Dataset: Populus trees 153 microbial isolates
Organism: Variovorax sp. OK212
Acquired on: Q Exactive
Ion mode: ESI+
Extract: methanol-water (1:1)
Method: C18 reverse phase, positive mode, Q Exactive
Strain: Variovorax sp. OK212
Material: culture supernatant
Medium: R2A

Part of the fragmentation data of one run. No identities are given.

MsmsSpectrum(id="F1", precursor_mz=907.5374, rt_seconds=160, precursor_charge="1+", mz_values=[907.5375, 790.4581, 719.4208, 663.4007, 662.3988, 634.4036, 595.3558, 525.3408, 508.3130, 496.2878, 478.2767, 461.2508, 426.2717, 413.2593, 412.2558, 384.2070, 383.2043, 365.1939, 350.2188, 313.1873, 308.1720, 266.1252, 251.1507, 223.1557, 214.1188, 195.0880, 186.1238, 110.0714], intensity_values=[799, 313, 338, 98, 340, 172, 168, 268, 102, 341, 92, 112, 168, 92, 705, 90, 999, 145, 103, 825, 121, 141, 299, 92, 385, 252, 186, 310])

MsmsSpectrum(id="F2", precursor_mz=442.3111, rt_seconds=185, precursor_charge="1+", mz_values=[311.2164, 310.2127, 232.1743, 231.1706, 213.1598, 212.1478, 211.1442, 185.1648, 184.1527, 183.1493], intensity_values=[63, 168, 47, 194, 59, 200, 906, 56, 216, 999])

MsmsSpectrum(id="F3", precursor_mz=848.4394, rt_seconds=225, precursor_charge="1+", mz_values=[848.4364, 831.4277, 830.4251, 813.4138, 812.4153, 802.4316, 794.4059, 786.4358, 774.4362, 768.4247, 719.3637, 718.3617, 700.3525, 664.3288, 656.3611, 644.3617, 586.3268, 585.3246, 577.2986, 567.3140, 550.3065, 549.3033, 531.2916, 523.3242, 455.2480, 427.2543, 419.2289, 391.2329], intensity_values=[533, 283, 814, 102, 417, 74, 158, 256, 251, 156, 128, 372, 223, 101, 110, 90, 187, 999, 289, 246, 161, 646, 72, 105, 73, 88, 191, 129])

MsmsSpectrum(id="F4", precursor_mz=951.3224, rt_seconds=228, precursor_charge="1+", mz_values=[878.3268, 877.3245, 860.3158, 859.3137, 848.3173, 847.3137, 829.3022, 818.3051, 817.3024, 737.1752, 736.1723, 719.1645, 718.1619, 707.1642, 706.1618, 700.1510, 689.1559, 688.1509, 676.1506, 670.1401, 578.1006, 566.1032, 548.0920, 536.0932, 455.0486, 437.0385, 425.0392, 409.0450], intensity_values=[196, 751, 64, 197, 158, 569, 160, 55, 185, 184, 999, 178, 877, 84, 478, 198, 62, 270, 82, 80, 54, 253, 51, 91, 55, 51, 52, 54])

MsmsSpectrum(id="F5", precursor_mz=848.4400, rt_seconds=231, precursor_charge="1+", mz_values=[848.4370, 831.4274, 830.4257, 813.4156, 812.4159, 794.4030, 786.4344, 774.4339, 768.4235, 719.3622, 718.3618, 700.3521, 682.3416, 664.3283, 656.3606, 615.2759, 613.3188, 586.3270, 585.3252, 577.2985, 567.3143, 559.2875, 550.3076, 549.3036, 427.2553, 419.2286, 409.2446, 391.2346], intensity_values=[644, 316, 962, 145, 408, 228, 224, 291, 294, 127, 534, 381, 124, 187, 102, 112, 114, 178, 999, 351, 507, 101, 114, 859, 128, 250, 97, 165])

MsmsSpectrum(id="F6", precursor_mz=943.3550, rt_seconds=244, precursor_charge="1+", mz_values=[926.3494, 925.3441, 908.3432, 907.3382, 890.3290, 889.3270, 877.3268, 872.3108, 871.3160, 860.3206, 859.3204, 841.3039, 729.2090, 728.2068, 710.1931, 612.2037, 601.2054, 600.1985, 558.1370, 540.1265, 528.1261, 489.1151, 471.1053, 459.1041, 433.0677, 416.0657, 411.0839, 405.0729], intensity_values=[132, 343, 314, 903, 341, 999, 143, 123, 350, 110, 299, 111, 179, 805, 206, 135, 163, 176, 289, 281, 128, 485, 888, 182, 168, 129, 141, 117])

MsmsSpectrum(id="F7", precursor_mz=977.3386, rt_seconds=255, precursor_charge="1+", mz_values=[904.3423, 903.3399, 886.3323, 885.3296, 874.3321, 873.3298, 856.3211, 855.3199, 843.3185, 737.1759, 736.1724, 719.1652, 718.1623, 707.1672, 706.1621, 700.1516, 689.1521, 688.1521, 676.1520, 670.1430, 566.1034, 546.0773, 536.0946, 497.0814, 455.0501, 437.0389, 425.0385, 409.0444], intensity_values=[206, 654, 65, 187, 168, 519, 52, 142, 210, 206, 999, 193, 847, 66, 461, 201, 69, 326, 63, 74, 275, 48, 105, 54, 58, 48, 62, 52])

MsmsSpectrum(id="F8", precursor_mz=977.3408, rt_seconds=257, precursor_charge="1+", mz_values=[904.3414, 903.3406, 886.3296, 885.3274, 874.3313, 873.3294, 855.3184, 844.3170, 843.3193, 811.3278, 737.1751, 736.1730, 732.1420, 719.1657, 718.1624, 707.1638, 706.1624, 700.1519, 689.1522, 688.1520, 676.1490, 670.1410, 658.1409, 578.1033, 566.1038, 546.0778, 536.0934, 409.0443], intensity_values=[176, 633, 63, 206, 142, 564, 163, 54, 245, 56, 216, 999, 48, 169, 919, 68, 473, 208, 57, 328, 73, 57, 54, 54, 357, 46, 117, 62])

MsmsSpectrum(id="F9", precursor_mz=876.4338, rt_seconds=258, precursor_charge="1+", mz_values=[876.4310, 859.4231, 858.4201, 840.4103, 831.4221, 830.4279, 822.3999, 815.4297, 814.4317, 796.4229, 718.3637, 700.3514, 682.3428, 664.3306, 660.2944, 613.3205, 612.3433, 595.3070, 585.3245, 577.2982, 567.3129, 549.3051, 436.2559, 427.2560, 423.1622, 419.2284, 409.2461, 391.2349], intensity_values=[999, 218, 830, 199, 45, 93, 94, 58, 295, 85, 54, 88, 55, 90, 107, 48, 73, 47, 113, 280, 48, 113, 83, 70, 47, 73, 67, 48])

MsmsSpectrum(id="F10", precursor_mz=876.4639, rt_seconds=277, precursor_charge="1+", mz_values=[876.4708, 859.4617, 858.4578, 841.4526, 840.4465, 822.4382, 814.4688, 802.4673, 796.4577, 747.3951, 746.3934, 728.3829, 710.3723, 692.3632, 684.3929, 672.3912, 614.3593, 613.3560, 606.3327, 605.3301, 595.3449, 578.3373, 577.3349, 559.3240, 551.3562, 455.2874, 447.2601, 419.2652], intensity_values=[505, 221, 999, 93, 353, 130, 259, 235, 194, 81, 497, 336, 104, 123, 117, 99, 198, 944, 90, 290, 401, 136, 770, 106, 92, 115, 187, 148])

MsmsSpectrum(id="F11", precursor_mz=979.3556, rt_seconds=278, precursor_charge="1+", mz_values=[906.3596, 905.3558, 888.3492, 887.3454, 876.3476, 875.3453, 858.3386, 857.3347, 846.3361, 845.3351, 737.1749, 736.1725, 719.1653, 718.1624, 707.1650, 706.1620, 701.1564, 700.1521, 689.1542, 688.1516, 676.1516, 670.1415, 578.0999, 566.1035, 548.0932, 536.0939, 455.0481, 437.0394], intensity_values=[211, 699, 52, 191, 170, 518, 47, 158, 49, 165, 200, 999, 138, 883, 94, 467, 50, 191, 49, 290, 65, 53, 56, 246, 46, 111, 51, 52])

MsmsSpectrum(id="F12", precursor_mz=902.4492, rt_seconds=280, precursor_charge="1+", mz_values=[902.4467, 885.4392, 884.4360, 874.4555, 866.4254, 856.4417, 848.4155, 841.4495, 840.4467, 838.4308, 822.4361, 744.3782, 726.3673, 708.3565, 690.3466, 660.2955, 639.3348, 621.3233, 611.3405, 603.3138, 593.3287, 585.3032, 575.3187, 462.2715, 453.2709, 445.2445, 435.2597, 417.2505], intensity_values=[999, 241, 925, 60, 247, 98, 92, 82, 278, 70, 104, 74, 93, 80, 88, 186, 67, 80, 63, 254, 66, 52, 146, 60, 71, 67, 91, 57])

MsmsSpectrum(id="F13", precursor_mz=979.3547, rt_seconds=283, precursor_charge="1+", mz_values=[906.3575, 905.3555, 888.3497, 887.3428, 876.3473, 875.3445, 857.3355, 846.3353, 845.3337, 737.1752, 736.1724, 719.1646, 718.1617, 707.1634, 706.1622, 701.1546, 700.1515, 689.1568, 688.1512, 676.1499, 670.1377, 578.1038, 566.1036, 546.0755, 536.0941, 409.0445, 286.1010, 270.1064], intensity_values=[163, 682, 76, 181, 172, 488, 123, 54, 197, 210, 999, 176, 888, 84, 434, 47, 189, 66, 255, 60, 53, 51, 323, 45, 86, 64, 52, 50])

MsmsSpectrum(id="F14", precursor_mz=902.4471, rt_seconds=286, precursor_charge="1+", mz_values=[902.4474, 885.4389, 884.4376, 874.4481, 866.4228, 857.4399, 856.4434, 841.4498, 840.4459, 822.4331, 726.3695, 719.6055, 682.3719, 660.2938, 639.3333, 611.3390, 607.5928, 603.3137, 593.4362, 593.3295, 585.3021, 575.3192, 463.7345, 462.2726, 445.2453, 358.0489, 315.1373], intensity_values=[999, 223, 642, 63, 129, 51, 60, 98, 238, 101, 51, 46, 47, 95, 66, 94, 48, 157, 45, 51, 61, 131, 46, 59, 92, 44, 46])

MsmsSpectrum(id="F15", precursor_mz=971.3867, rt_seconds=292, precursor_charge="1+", mz_values=[954.3802, 953.3764, 936.3727, 935.3692, 918.3590, 917.3594, 905.3529, 899.3438, 887.3442, 879.3755, 869.3384, 863.6581, 729.2075, 728.2068, 710.1942, 698.1999, 692.1822, 658.2385, 647.2440, 646.2415, 629.2339, 628.2283, 558.1359, 540.1268, 489.1151, 471.1051, 411.0840, 403.0576], intensity_values=[128, 215, 323, 812, 229, 999, 244, 315, 225, 97, 81, 79, 93, 691, 234, 100, 71, 106, 87, 88, 73, 102, 192, 171, 443, 784, 149, 93])

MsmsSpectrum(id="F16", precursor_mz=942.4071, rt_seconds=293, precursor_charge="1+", mz_values=[925.4005, 924.4006, 907.3880, 906.3843, 880.4108, 876.3734, 869.4180, 868.4144, 862.4021, 853.4434, 852.4435, 851.3993, 850.4009, 838.3944, 820.3893, 802.3785, 766.3279, 736.3182, 718.3080, 710.3405, 692.3302, 680.3270, 662.3179, 631.2762, 605.2986, 587.2864, 575.2859, 434.2451], intensity_values=[74, 247, 54, 72, 100, 65, 267, 999, 137, 104, 189, 104, 371, 60, 46, 48, 96, 57, 63, 163, 113, 101, 75, 84, 76, 127, 86, 60])

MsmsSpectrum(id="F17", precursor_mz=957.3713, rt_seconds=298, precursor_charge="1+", mz_values=[939.3557, 922.3553, 921.3538, 904.3463, 903.3423, 891.3383, 886.3327, 885.3331, 873.3315, 855.3206, 715.1920, 714.1912, 696.1836, 678.1723, 658.2390, 641.2367, 640.2277, 629.2377, 628.2311, 544.1219, 526.1115, 514.1113, 475.1886, 475.0994, 457.0891, 411.0837, 405.0727, 403.0574], intensity_values=[89, 325, 923, 325, 999, 130, 95, 340, 247, 120, 125, 572, 182, 74, 169, 134, 180, 115, 182, 210, 103, 74, 96, 220, 474, 94, 86, 111])

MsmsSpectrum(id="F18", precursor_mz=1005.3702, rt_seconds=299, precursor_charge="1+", mz_values=[932.3746, 931.3713, 913.3607, 902.3655, 901.3612, 883.3500, 871.3513, 737.1748, 736.1726, 719.1648, 718.1624, 707.1634, 706.1618, 701.1533, 700.1516, 689.1530, 688.1519, 676.1512, 670.1404, 578.0997, 566.1033, 560.0927, 546.0776, 536.0935, 497.0820, 438.0465, 437.0391, 425.0394], intensity_values=[181, 606, 163, 113, 522, 125, 193, 197, 999, 150, 839, 75, 465, 51, 217, 59, 251, 63, 65, 44, 220, 41, 43, 92, 48, 42, 43, 47])

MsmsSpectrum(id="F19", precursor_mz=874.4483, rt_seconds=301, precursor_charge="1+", mz_values=[874.4518, 857.4374, 856.4413, 838.4323, 828.4464, 813.4525, 812.4521, 800.4510, 794.4398, 746.3953, 728.3824, 710.3714, 692.3622, 664.3665, 641.3507, 630.2841, 623.3400, 613.3561, 605.3294, 577.3339, 575.3201, 483.2812, 464.2865, 455.2865, 447.2614, 437.2752, 419.2661, 359.1562], intensity_values=[999, 148, 577, 144, 54, 58, 167, 64, 76, 76, 147, 105, 115, 53, 71, 65, 55, 67, 119, 66, 75, 50, 47, 118, 88, 107, 55, 57])

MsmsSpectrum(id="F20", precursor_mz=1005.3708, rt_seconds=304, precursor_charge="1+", mz_values=[932.3727, 931.3715, 925.3511, 914.3661, 913.3583, 902.3595, 901.3603, 901.2751, 883.3502, 871.3464, 794.2185, 737.1686, 736.1729, 719.1637, 718.1627, 707.1634, 706.1620, 700.1537, 689.1537, 688.1512, 672.1569, 658.6035, 644.1600, 566.1022, 536.0930, 467.0726, 455.0509, 409.0441], intensity_values=[159, 511, 56, 54, 195, 167, 528, 58, 91, 181, 51, 147, 999, 135, 997, 91, 504, 248, 52, 293, 57, 51, 52, 228, 121, 59, 58, 61])

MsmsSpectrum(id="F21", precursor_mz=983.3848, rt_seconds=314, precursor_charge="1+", mz_values=[965.3729, 948.3705, 947.3694, 930.3594, 929.3575, 917.3557, 912.3535, 911.3509, 899.3480, 881.3376, 772.2944, 714.1904, 696.1783, 684.2578, 667.2519, 666.2459, 655.2516, 654.2449, 556.1204, 544.1215, 526.1117, 475.0997, 457.0893, 445.0908, 433.0675, 411.0833, 405.0733, 403.0572], intensity_values=[100, 294, 940, 386, 999, 154, 195, 322, 254, 128, 113, 694, 211, 109, 105, 164, 174, 175, 121, 182, 179, 295, 497, 118, 103, 124, 93, 119])

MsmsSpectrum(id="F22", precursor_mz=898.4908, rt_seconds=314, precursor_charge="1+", mz_values=[898.4875, 881.4841, 880.4780, 863.4703, 862.4653, 844.4556, 837.4911, 836.4876, 825.4168, 818.4754, 807.4012, 756.4128, 738.4047, 702.3834, 674.3868, 651.3699, 633.3594, 628.3051, 623.3750, 615.3503, 610.2961, 597.3381, 587.3573, 490.3030, 473.2770, 463.2918, 455.2692, 445.2830], intensity_values=[999, 155, 452, 38, 208, 108, 80, 198, 214, 107, 55, 52, 37, 52, 39, 64, 70, 137, 42, 267, 36, 78, 57, 38, 48, 44, 37, 47])

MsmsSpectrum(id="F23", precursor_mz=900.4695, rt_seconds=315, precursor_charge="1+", mz_values=[900.4680, 883.4594, 882.4578, 881.4838, 867.4449, 864.4438, 854.4617, 839.4706, 838.4681, 836.4503, 826.4180, 825.4149, 820.4648, 807.4034, 724.3890, 706.3777, 637.3555, 630.2842, 619.3471, 601.3338, 509.2961, 491.2859, 481.3016, 473.2762, 463.2918, 445.2818, 359.1557, 183.0765], intensity_values=[999, 159, 534, 59, 53, 103, 85, 75, 211, 49, 121, 209, 58, 49, 51, 75, 48, 104, 47, 107, 60, 83, 199, 130, 179, 81, 86, 49])

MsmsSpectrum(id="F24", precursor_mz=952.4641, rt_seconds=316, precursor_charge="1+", mz_values=[935.4524, 934.4493, 916.4371, 890.4613, 879.4626, 878.4594, 872.4486, 860.4481, 720.3902], intensity_values=[45, 151, 126, 89, 273, 999, 91, 128, 42])

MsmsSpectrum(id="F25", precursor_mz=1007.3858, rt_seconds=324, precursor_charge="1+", mz_values=[934.3892, 933.3868, 915.3759, 904.3780, 903.3760, 885.3663, 874.3661, 873.3641, 841.3752, 737.1739, 736.1721, 719.1663, 718.1622, 707.1636, 706.1617, 700.1511, 688.1512, 676.1501, 670.1412, 658.1395, 566.1039, 546.0768, 536.0923, 455.0502, 438.0461, 437.0389, 409.0446, 286.1012], intensity_values=[189, 687, 159, 146, 521, 112, 47, 141, 41, 187, 999, 170, 805, 65, 413, 175, 265, 60, 68, 44, 249, 44, 84, 42, 44, 50, 47, 46])

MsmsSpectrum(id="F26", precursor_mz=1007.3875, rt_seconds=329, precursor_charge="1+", mz_values=[934.3914, 933.3871, 932.3795, 915.3751, 904.3791, 903.3766, 885.3636, 874.3688, 873.3641, 841.3741, 737.1726, 736.1723, 719.1641, 718.1620, 707.1635, 706.1613, 701.1525, 700.1502, 689.1510, 688.1502, 682.1407, 676.1519, 670.1442, 626.1521, 566.1030, 536.0917, 425.0400, 409.0441], intensity_values=[156, 588, 49, 187, 121, 487, 68, 45, 173, 48, 208, 999, 165, 828, 85, 491, 56, 220, 55, 231, 54, 78, 77, 42, 193, 41, 46, 57])

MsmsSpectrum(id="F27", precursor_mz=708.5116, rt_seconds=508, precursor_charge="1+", mz_values=[664.4573, 663.4540, 608.3954, 607.3914, 552.3321, 551.3287, 496.2700, 495.2660, 439.2032], intensity_values=[48, 161, 150, 635, 252, 999, 132, 727, 64])
